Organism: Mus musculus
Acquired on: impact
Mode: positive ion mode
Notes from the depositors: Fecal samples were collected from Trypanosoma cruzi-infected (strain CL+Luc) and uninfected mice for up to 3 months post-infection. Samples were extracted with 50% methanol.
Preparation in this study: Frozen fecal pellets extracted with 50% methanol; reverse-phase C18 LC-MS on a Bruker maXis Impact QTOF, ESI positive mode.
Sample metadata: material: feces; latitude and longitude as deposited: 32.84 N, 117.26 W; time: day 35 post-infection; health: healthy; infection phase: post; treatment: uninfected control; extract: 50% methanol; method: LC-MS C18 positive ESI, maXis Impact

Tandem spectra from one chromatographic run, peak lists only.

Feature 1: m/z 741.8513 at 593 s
# MZ	relative abundance
99.085	25
115.080	64
117.095	100
133.090	41
157.124	35
175.137	74
233.179	46
389.255	25
447.289	29
549.350	34
563.378	28
679.464	34
687.460	34
687.787	25
688.120	29
696.472	43
712.475	32
723.480	32
726.822	27
727.156	32
739.255	24
739.502	34

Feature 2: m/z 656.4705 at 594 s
# MZ	relative abundance
117.096	97
133.089	48
175.138	67
319.178	47
377.218	46
380.250	52
389.253	60
403.255	48
432.275	62
447.296	67
461.297	56
505.336	54
563.383	53
621.421	42
634.433	53
653.429	100
653.681	94
653.765	44
653.926	54
654.100	50
654.180	43
654.431	59

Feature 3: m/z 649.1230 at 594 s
# MZ	relative abundance
99.086	37
108.090	32
115.080	51
117.096	94
133.089	32
175.136	52
331.212	34
371.242	43
381.239	37
389.254	75
391.233	30
409.265	30
439.282	50
447.296	67
448.299	30
467.307	30
468.306	49
482.297	33
505.339	67
563.376	47
621.422	60
647.453	100

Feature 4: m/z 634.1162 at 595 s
# MZ	relative abundance
87.048	11
99.085	15
108.090	20
117.096	38
157.125	13
175.137	22
186.128	11
233.179	10
313.204	13
389.251	16
391.234	12
438.290	9
447.297	22
505.333	16
507.318	9
563.374	18
621.419	14
631.415	89
631.664	100
631.916	77
632.165	41
632.412	21

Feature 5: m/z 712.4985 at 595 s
# MZ	relative abundance
87.050	50
89.067	43
99.085	69
108.091	41
117.095	100
133.089	44
157.125	45
175.137	94
177.116	72
377.220	33
389.253	44
405.248	33
438.276	35
439.283	45
446.285	37
507.312	33
658.099	57
709.469	85
709.794	44
710.138	33
710.474	40
710.732	46

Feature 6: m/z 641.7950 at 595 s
# MZ	relative abundance
117.094	80
175.137	85
186.128	63
331.209	52
371.245	56
381.241	64
389.256	97
409.269	67
410.264	61
438.292	73
439.282	50
447.296	100
449.277	49
497.325	57
505.335	80
563.378	60
621.417	58
638.663	50
638.760	50
639.091	54
639.426	71
639.760	49

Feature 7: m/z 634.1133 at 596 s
# MZ	relative abundance
87.050	16
89.065	16
99.085	17
115.080	19
117.095	25
133.090	17
157.127	16
175.136	26
233.178	16
313.200	21
389.252	36
417.271	16
447.293	39
449.273	16
505.340	32
563.379	19
621.422	18
631.412	63
631.663	100
631.918	57
632.167	34
632.423	22

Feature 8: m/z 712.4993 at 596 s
# MZ	relative abundance
87.050	32
99.086	31
115.081	38
117.096	100
133.090	28
157.126	45
175.137	36
177.117	56
233.179	28
419.266	30
463.291	30
505.335	45
621.407	28
658.098	47
658.437	29
658.773	33
696.460	38
697.472	29
709.468	65
709.786	30
710.476	64
710.738	37

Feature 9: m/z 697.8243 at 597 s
# MZ	relative abundance
87.048	9
99.085	10
117.094	22
133.090	13
175.136	15
177.117	11
391.230	10
405.250	12
447.297	10
477.305	9
505.331	10
579.374	9
667.426	8
673.441	9
678.455	15
694.133	10
694.440	11
695.233	16
695.473	41
695.724	26
695.970	69
696.223	100

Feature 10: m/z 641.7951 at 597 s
# MZ	relative abundance
117.095	91
175.137	72
313.202	42
351.230	63
380.246	57
381.240	74
389.256	49
409.273	47
410.262	74
438.288	46
439.282	50
447.295	100
467.312	46
468.300	48
497.328	54
505.339	62
555.364	44
563.379	71
619.751	62
638.918	69
639.094	45
639.428	73

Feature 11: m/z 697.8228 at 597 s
# MZ	relative abundance
87.049	15
99.085	11
108.090	11
115.079	12
117.097	28
133.090	19
157.127	20
175.137	26
233.176	15
419.263	13
447.291	17
477.302	12
505.336	16
563.374	12
581.349	12
679.453	16
695.124	11
695.229	18
695.472	50
695.727	27
695.967	100
696.217	100

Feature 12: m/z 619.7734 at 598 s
# MZ	relative abundance
87.049	24
108.091	23
115.078	22
117.096	58
157.126	30
175.138	40
313.199	24
331.213	20
347.206	24
361.226	20
389.252	28
405.247	22
415.972	19
447.297	59
455.989	22
463.284	21
475.993	22
477.991	42
505.335	41
540.009	100
558.011	28
563.375	33

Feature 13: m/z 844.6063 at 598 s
# MZ	relative abundance
99.086	8
117.096	10
157.109	8
157.127	8
175.135	12
186.127	11
389.250	14
447.294	14
505.339	10
563.379	17
621.419	14
679.457	11
790.195	48
790.528	54
790.862	37
791.201	22
808.000	13
841.581	46
841.917	82
842.250	100
842.582	92
842.911	49

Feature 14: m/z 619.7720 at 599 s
# MZ	relative abundance
87.048	19
89.064	18
99.085	28
115.080	33
117.095	52
175.136	29
389.252	25
393.971	28
405.248	18
415.973	23
424.277	20
438.295	17
447.295	40
455.993	21
475.991	20
477.994	26
505.337	56
540.007	100
558.017	38
563.377	29
616.649	17
616.900	26

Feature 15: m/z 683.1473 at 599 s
# MZ	relative abundance
81.037	32
87.049	29
89.065	37
99.086	50
108.090	37
115.081	43
117.095	96
133.091	34
157.125	37
175.137	69
233.182	34
389.249	27
402.256	26
417.264	33
447.291	34
505.336	36
621.420	34
679.449	73
679.698	100
679.948	65
680.464	46
681.446	35

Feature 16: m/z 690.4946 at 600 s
# MZ	relative abundance
115.080	38
117.095	78
157.127	37
175.138	55
233.180	43
380.247	42
396.244	36
409.268	31
425.265	37
447.294	65
454.286	32
505.333	34
512.326	34
563.379	33
621.420	35
634.095	63
634.428	69
687.453	92
687.784	100
688.120	88
688.455	81
688.787	36

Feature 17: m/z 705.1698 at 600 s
# MZ	relative abundance
117.095	83
175.137	44
331.202	47
349.186	51
380.251	41
389.244	68
418.254	50
447.290	100
476.302	44
505.319	80
534.341	58
563.366	85
621.418	40
648.776	44
649.104	42
682.792	98
683.128	90
683.461	88
702.132	42
702.463	72
702.794	50
703.131	48

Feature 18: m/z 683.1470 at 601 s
# MZ	relative abundance
89.066	29
99.085	39
108.090	33
115.079	58
117.096	100
157.126	40
175.137	48
186.128	41
233.178	36
380.251	27
389.250	37
403.249	33
447.291	50
475.305	27
505.335	40
563.372	36
593.387	27
653.410	27
679.453	66
679.693	57
680.449	43
681.436	28

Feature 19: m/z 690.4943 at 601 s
# MZ	relative abundance
117.095	65
133.091	55
175.136	100
389.252	70
396.246	54
409.271	53
425.262	61
447.296	99
467.313	56
483.306	61
505.336	57
541.351	61
563.376	65
634.427	55
668.118	75
668.452	93
668.783	51
687.450	70
687.788	73
688.121	100
688.455	89
688.788	66

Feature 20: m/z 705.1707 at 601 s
# MZ	relative abundance
117.096	34
175.136	20
349.184	18
371.245	18
389.253	31
418.257	18
447.289	28
476.297	20
505.327	40
563.369	32
621.425	24
679.460	26
682.795	68
683.125	100
683.461	67
683.797	29
701.786	33
702.120	39
702.465	33
702.794	37
703.127	24
703.472	21

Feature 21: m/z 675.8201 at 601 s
# MZ	relative abundance
117.096	16
133.090	7
157.125	9
175.138	13
177.117	8
233.178	7
389.252	9
403.254	10
432.271	11
438.290	7
447.291	15
461.294	10
505.333	8
619.751	9
672.769	18
673.114	18
673.448	27
673.709	14
673.780	16
673.954	83
674.122	15
674.206	100

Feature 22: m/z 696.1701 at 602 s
# MZ	relative abundance
99.086	14
117.096	26
175.138	15
186.126	10
389.255	15
396.241	11
409.267	10
425.265	9
447.296	22
454.280	10
483.309	10
505.335	15
563.379	24
621.419	18
657.189	11
657.435	11
679.456	12
692.456	95
692.790	100
693.128	98
693.461	50
693.800	21

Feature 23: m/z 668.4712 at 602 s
# MZ	relative abundance
87.049	55
108.090	39
115.081	41
117.095	100
133.091	33
157.128	51
175.137	95
333.195	34
389.257	50
402.261	34
435.261	33
447.292	52
493.302	49
505.336	44
535.347	37
563.380	33
621.419	43
665.429	53
665.954	35
666.210	67
666.457	42
666.702	38

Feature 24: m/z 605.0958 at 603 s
# MZ	relative abundance
99.084	34
108.091	38
115.078	43
117.096	37
157.125	36
175.137	40
233.178	32
313.203	45
371.241	27
389.254	44
402.264	26
429.282	26
431.285	36
447.295	66
460.305	33
477.309	31
491.324	29
505.342	57
549.367	28
563.374	44
603.339	29
603.427	100

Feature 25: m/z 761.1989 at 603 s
# MZ	relative abundance
117.094	72
157.126	51
175.137	55
186.127	48
380.251	69
389.255	64
409.269	94
409.771	58
438.290	99
438.793	63
447.294	85
467.309	90
467.814	70
496.333	93
496.832	68
525.354	100
525.855	64
554.378	55
554.878	54
563.382	54
679.464	61
737.504	56

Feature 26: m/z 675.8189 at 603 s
# MZ	relative abundance
115.080	10
117.096	14
133.090	9
157.126	11
175.137	13
389.253	16
403.254	10
409.266	9
432.276	9
447.294	18
461.291	13
490.317	13
505.339	11
563.384	9
621.418	10
672.774	11
673.111	11
673.453	23
673.702	12
673.783	13
673.958	82
674.206	100

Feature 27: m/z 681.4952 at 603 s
# MZ	relative abundance
99.086	11
115.079	9
117.095	23
133.089	13
157.127	10
175.137	16
389.253	13
409.268	12
432.276	12
438.286	9
447.295	20
490.321	10
505.334	18
563.374	17
621.412	11
677.784	60
678.117	100
678.454	84
678.786	32
679.119	18
679.189	19
679.458	35

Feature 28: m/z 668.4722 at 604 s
# MZ	relative abundance
89.065	35
99.086	55
115.079	50
117.096	100
157.127	53
175.136	82
233.179	62
313.202	45
377.217	41
389.256	79
391.234	49
409.266	39
435.261	41
439.274	37
447.294	95
468.300	36
497.821	35
505.335	68
563.380	52
621.418	55
665.445	36
666.210	50

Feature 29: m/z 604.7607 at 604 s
# MZ	relative abundance
87.049	56
117.096	80
175.136	100
186.128	64
371.246	69
389.249	100
402.264	57
429.285	62
438.294	59
447.290	52
467.312	58
491.321	56
505.336	92
563.375	96

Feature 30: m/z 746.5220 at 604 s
# MZ	relative abundance
87.049	50
99.085	52
108.090	51
115.080	44
117.095	100
137.111	36
157.124	53
175.135	56
177.114	31
233.178	49
389.250	31
447.297	35
505.329	32
563.379	36
679.464	33
692.126	39
692.796	33
743.504	91
743.747	87
744.007	65
744.250	32
744.505	33

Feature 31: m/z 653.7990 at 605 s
# MZ	relative abundance
87.049	49
99.085	27
108.091	74
115.080	43
117.095	100
157.127	33
175.136	77
186.129	30
233.177	42
313.199	32
389.247	51
391.233	49
446.289	29
447.291	72
487.325	26
505.331	47
563.376	45
621.416	37
637.414	37
651.411	29
651.937	85
652.193	93

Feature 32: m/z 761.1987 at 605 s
# MZ	relative abundance
117.094	88
175.136	44
380.248	42
389.253	36
409.270	74
409.771	52
438.290	84
438.792	52
447.294	62
467.311	100
496.328	68
496.835	47
505.339	43
525.355	64
525.855	46
554.376	57
554.878	40
555.380	35
583.894	44
621.420	42
679.462	42
737.499	42

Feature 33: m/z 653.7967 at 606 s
# MZ	relative abundance
87.049	41
99.086	44
108.091	71
115.081	50
117.096	100
133.089	32
137.111	33
175.137	55
177.120	34
313.200	37
389.253	72
391.232	31
409.269	33
417.269	31
446.290	34
447.295	67
505.333	49
563.381	45
621.421	42
651.435	36
651.938	68
652.191	74

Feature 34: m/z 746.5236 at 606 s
# MZ	relative abundance
87.050	52
99.085	55
108.090	35
115.080	44
117.095	100
157.126	51
175.137	74
233.178	31
389.251	28
447.294	39
505.334	45
563.378	38
621.412	31
668.447	31
731.488	27
737.500	43
743.014	27
743.506	83
743.750	74
744.008	65
744.251	52
744.501	28

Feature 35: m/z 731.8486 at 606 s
# MZ	relative abundance
87.050	36
89.065	36
99.084	51
115.080	39
117.095	100
133.090	47
157.127	76
175.138	57
233.178	42
405.246	34
447.292	32
453.295	45
461.292	32
563.380	34
668.445	32
677.452	42
677.779	57
678.113	52
728.497	40
728.802	34
729.135	54
729.480	39

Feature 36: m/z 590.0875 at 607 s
# MZ	relative abundance
99.083	15
115.079	14
117.095	18
137.111	23
175.137	31
186.127	14
313.201	17
331.213	28
371.248	13
389.251	30
409.275	16
433.281	14
447.295	30
448.304	13
467.308	19
505.341	25
563.375	35
587.381	31
587.554	100
587.643	20
588.410	19
588.553	49

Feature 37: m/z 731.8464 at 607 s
# MZ	relative abundance
99.085	68
117.095	100
133.091	82
157.127	52
175.136	78
233.179	57
371.248	43
388.245	38
389.254	54
424.280	59
446.289	56
447.297	41
468.307	39
490.309	37
497.826	37
505.331	41
651.421	41
667.423	48
677.451	50
677.789	45
693.960	42
716.813	44

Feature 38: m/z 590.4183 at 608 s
# MZ	relative abundance
99.086	17
108.088	19
117.095	34
157.128	25
166.130	18
313.200	18
331.212	20
389.257	43
438.293	19
447.297	50
496.321	17
505.334	31
525.865	19
563.376	37
564.386	23
587.408	26
587.552	100
587.640	27
588.407	33
588.548	39

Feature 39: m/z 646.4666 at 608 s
# MZ	relative abundance
117.095	100
133.089	36
175.136	46
186.128	58
347.206	39
359.223	40
380.248	35
389.253	84
405.245	48
409.267	60
417.269	60
438.289	43
446.289	60
447.295	89
463.289	35
467.310	39
475.305	68
504.324	55
505.334	43
533.345	36
563.374	40
644.431	44

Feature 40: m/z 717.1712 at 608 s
# MZ	relative abundance
87.050	48
99.084	64
108.091	46
115.080	64
117.095	100
133.090	56
157.126	71
175.137	51
361.220	51
389.253	43
417.266	51
446.796	43
453.293	68
475.308	54
593.381	51
662.779	46
663.106	58
663.444	45
674.202	48
697.463	49
714.466	56
715.469	100

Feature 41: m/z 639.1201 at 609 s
# MZ	relative abundance
87.050	44
99.084	41
108.090	51
115.082	36
117.096	74
157.127	36
175.137	57
233.177	52
313.200	32
389.250	57
395.252	44
447.295	79
463.289	33
467.312	32
505.338	53
563.377	56
621.419	43
635.665	56
635.915	35
636.937	63
637.192	68
637.434	100

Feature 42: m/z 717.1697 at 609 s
# MZ	relative abundance
87.050	53
89.064	39
115.078	49
117.095	100
133.090	63
157.109	37
175.137	64
177.116	42
233.176	34
424.274	39
446.285	35
447.292	53
475.303	35
477.303	35
482.311	37
507.318	37
512.322	40
621.419	41
662.772	35
702.469	34
714.478	44
715.462	70

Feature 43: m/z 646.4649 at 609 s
# MZ	relative abundance
99.086	49
117.095	99
175.136	60
313.199	54
371.245	48
380.247	66
388.245	75
388.747	63
389.253	77
405.246	74
409.270	68
417.266	71
417.767	49
438.291	61
446.286	57
446.791	50
447.293	100
463.288	54
475.309	60
504.329	70
505.336	66
644.094	52

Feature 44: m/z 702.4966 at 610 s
# MZ	relative abundance
108.091	26
117.095	36
133.090	20
157.123	21
175.136	26
233.178	22
389.252	23
405.248	20
424.273	26
447.290	20
475.295	22
477.311	21
682.696	24
698.989	61
699.482	100
699.716	40
699.792	22
699.975	47
700.218	26
700.480	30
700.710	29
700.945	21

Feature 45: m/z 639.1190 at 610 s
# MZ	relative abundance
108.090	42
117.095	72
157.124	37
175.136	49
233.182	39
389.253	61
395.259	34
409.269	33
419.265	43
424.277	60
447.292	100
453.298	46
505.335	56
563.377	70
593.388	33
621.423	42
635.414	34
635.666	70
635.921	39
636.938	86
637.186	83
637.432	66

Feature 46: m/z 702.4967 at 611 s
# MZ	relative abundance
87.049	28
99.084	30
115.079	23
117.095	66
133.090	23
157.128	25
175.137	43
389.250	23
447.293	26
482.318	26
505.333	30
621.419	28
653.428	24
682.695	23
698.991	49
699.479	100
699.724	61
699.801	29
699.971	82
700.467	38
700.717	31
700.953	27

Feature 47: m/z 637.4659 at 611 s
# MZ	relative abundance
117.096	23
157.126	25
186.126	13
313.201	14
389.251	25
419.263	18
424.275	15
447.294	30
453.292	13
505.340	31
535.340	14
563.382	15
593.385	16
621.417	17
634.093	30
634.424	36
634.765	23
634.916	69
635.090	16
635.169	100
635.414	74
635.670	27

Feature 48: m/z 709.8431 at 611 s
# MZ	relative abundance
117.095	45
157.126	37
175.136	41
233.176	31
389.252	35
403.251	31
425.266	41
447.293	50
454.282	43
483.305	31
541.351	39
653.439	79
653.776	100
654.109	73
687.470	45
687.800	50
688.135	35
706.796	53
707.135	39
707.467	68
707.803	68
708.133	33

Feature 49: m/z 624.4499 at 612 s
# MZ	relative abundance
87.049	1
99.085	2
108.091	3
115.081	2
117.094	3
137.111	1
157.125	2
166.132	1
175.137	3
389.252	3
415.972	2
447.295	3
455.989	2
475.998	2
477.991	4
505.336	2
540.010	8
558.022	2
563.376	2
621.421	4
622.030	100
622.422	2

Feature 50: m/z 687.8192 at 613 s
# MZ	relative abundance
108.091	15
115.080	19
117.096	28
132.104	13
133.092	13
157.128	15
175.136	28
233.178	15
419.259	13
447.296	19
505.331	16
639.105	13
651.426	13
668.116	14
671.942	16
684.466	22
684.722	33
684.970	72
685.216	100
685.460	78
685.715	50
685.968	26

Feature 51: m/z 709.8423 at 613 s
# MZ	relative abundance
117.095	74
133.090	36
175.136	51
396.244	46
425.264	49
447.294	73
454.284	47
454.787	36
483.306	49
483.808	40
505.335	35
563.371	40
599.397	39
653.444	49
653.778	42
654.118	43
687.467	62
687.800	100
688.130	63
707.472	90
707.805	50
708.132	40

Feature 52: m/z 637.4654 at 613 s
# MZ	relative abundance
117.096	36
157.126	23
361.222	19
389.251	33
409.267	20
409.770	20
419.264	20
438.290	24
447.295	47
453.299	23
505.337	33
563.385	20
621.419	31
634.097	34
634.427	64
634.760	36
634.922	75
635.108	20
635.167	100
635.419	97
635.669	40
635.920	23

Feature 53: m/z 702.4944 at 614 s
# MZ	relative abundance
87.050	38
99.085	37
108.090	30
115.081	47
117.096	65
175.136	34
186.128	38
389.254	42
403.255	32
432.271	38
447.291	47
490.312	33
505.334	66
563.378	32
621.417	33
679.464	36
699.475	100
699.722	78
699.977	77
700.228	43
700.475	63
700.957	32

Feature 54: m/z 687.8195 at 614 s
# MZ	relative abundance
87.049	15
99.085	18
117.095	37
133.092	20
175.137	29
380.248	17
389.255	16
438.793	15
447.290	25
505.337	22
563.378	16
621.419	29
671.697	21
671.949	15
684.458	31
684.716	51
684.966	100
685.214	86
685.463	78
685.711	35
685.968	24
686.216	17

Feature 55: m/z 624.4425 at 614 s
# MZ	relative abundance
87.050	1
108.090	2
117.096	3
157.127	2
233.179	2
313.199	2
389.254	2
393.973	2
413.977	2
433.279	2
447.294	3
475.997	3
477.990	4
489.322	2
491.317	1
505.335	3
540.006	8
558.019	4
563.374	2
621.418	5
622.031	100
622.423	2

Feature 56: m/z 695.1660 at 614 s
# MZ	relative abundance
117.095	100
133.091	47
157.126	52
175.138	68
186.128	64
313.202	53
377.220	62
380.250	57
389.255	67
403.253	73
409.269	66
432.276	95
447.297	77
461.295	81
490.315	68
490.819	48
519.335	53
638.768	55
639.101	60
692.796	85
693.131	67
693.456	89

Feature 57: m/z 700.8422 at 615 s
# MZ	relative abundance
87.050	11
108.091	9
117.095	13
157.124	11
175.138	12
389.253	9
409.274	10
432.272	9
438.292	11
447.296	14
467.313	10
490.311	9
505.335	17
563.383	11
621.419	13
679.462	9
697.133	63
697.466	100
697.799	72
698.133	35
698.475	20
698.987	9

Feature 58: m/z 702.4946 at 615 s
# MZ	relative abundance
117.096	56
175.136	40
377.215	31
389.250	55
403.252	32
409.269	36
432.273	36
447.294	55
461.295	42
467.312	34
490.311	31
505.336	38
519.334	32
563.380	45
621.415	50
679.461	39
698.988	33
699.472	100
699.725	93
699.974	89
700.225	46
700.471	29

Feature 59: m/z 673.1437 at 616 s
# MZ	relative abundance
99.085	12
108.092	17
117.095	18
137.111	10
157.126	12
175.136	23
233.178	15
388.243	9
389.253	16
419.264	10
447.296	17
449.275	9
505.334	12
549.358	9
563.378	11
621.411	10
665.449	10
671.442	100

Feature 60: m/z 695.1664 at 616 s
# MZ	relative abundance
117.096	65
151.089	38
157.125	38
175.137	52
233.178	40
319.175	36
380.246	39
389.252	56
409.268	56
432.272	71
432.776	36
435.261	38
438.291	47
447.293	71
461.294	56
490.317	61
519.339	50
548.353	51
672.788	68
673.121	100
673.453	39
693.463	66

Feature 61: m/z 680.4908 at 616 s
# MZ	relative abundance
99.084	42
117.095	87
157.125	41
175.137	46
313.202	43
381.242	41
389.252	76
409.266	59
410.258	68
438.289	54
439.280	79
447.292	100
468.301	78
497.328	54
526.342	41
563.376	46
621.420	40
677.445	56
677.787	50
678.117	63
678.450	90
678.945	50

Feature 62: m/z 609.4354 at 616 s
# MZ	relative abundance
87.049	50
108.090	68
115.080	69
117.095	86
137.111	35
157.124	36
166.132	38
175.136	72
186.130	71
313.201	56
331.211	33
389.253	88
433.276	39
438.295	37
447.294	100
467.310	39
487.325	33
491.320	38
505.337	52
506.340	36
563.378	59
606.398	33

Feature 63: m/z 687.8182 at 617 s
# MZ	relative abundance
108.092	48
117.095	95
175.136	46
381.240	39
389.253	58
409.270	49
438.292	46
439.280	41
447.292	66
468.301	55
497.321	65
505.335	76
526.346	51
563.376	49
621.419	49
679.460	62
681.445	44
684.711	74
684.959	79
685.212	100
685.462	94
685.721	54
